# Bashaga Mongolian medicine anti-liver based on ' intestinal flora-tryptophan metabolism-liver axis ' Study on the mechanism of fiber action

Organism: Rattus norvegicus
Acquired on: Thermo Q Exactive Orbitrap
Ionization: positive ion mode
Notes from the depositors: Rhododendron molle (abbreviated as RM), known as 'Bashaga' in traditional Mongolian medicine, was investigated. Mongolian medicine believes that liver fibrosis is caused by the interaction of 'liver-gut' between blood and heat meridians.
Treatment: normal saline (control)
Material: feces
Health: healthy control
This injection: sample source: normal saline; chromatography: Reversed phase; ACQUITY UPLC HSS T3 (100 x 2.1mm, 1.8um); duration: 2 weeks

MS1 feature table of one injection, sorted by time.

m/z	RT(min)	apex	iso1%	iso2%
511.312	6.15	2.6e5	-	-
453.168	6.15	2.2e5	-	-
483.315	6.15	1.5e5	-	-
167.143	6.15	1.1e5	-	-
166.983	6.15	8.9e4	-	-
391.247	6.15	8.4e4	-	-
518.325	6.19	6.0e5	38	-
584.432	6.19	5.5e5	-	-
144.066	6.19	5.1e5	-	-
311.222	6.19	4.5e5	22	-
451.100	6.19	4.4e5	-	-
323.258	6.19	4.1e5	-	-
499.340	6.19	3.0e5	-	-
457.255	6.19	2.8e5	-	-
250.157	6.19	1.8e5	-	-
174.149	6.19	1.2e5	-	-
389.269	6.22	1.3e6	27	-
151.076	6.22	2.7e5	-	-
339.290	6.22	2.5e5	-	-
613.379	6.22	1.7e5	-	-
437.305	6.22	1.3e5	-	-
456.356	6.22	1.2e5	-	-
167.999	6.22	1.1e5	-	-
630.406	6.26	1.1e6	33	-
295.191	6.26	9.5e5	-	-
448.325	6.26	6.1e5	42	-
331.191	6.26	5.1e5	-	-
332.199	6.26	5.0e5	-	-
598.307	6.26	4.0e5	-	-
399.326	6.26	3.6e5	-	-
445.305	6.26	2.9e5	-	-
515.276	6.26	2.6e5	-	-
417.337	6.26	2.4e5	-	-
635.361	6.26	2.1e5	-	-
403.248	6.26	1.9e5	-	-
603.263	6.26	1.9e5	-	-
315.196	6.26	1.5e5	-	-
528.374	6.26	1.5e5	-	-
160.984	6.26	1.1e5	-	-
336.223	6.26	1.1e5	-	-
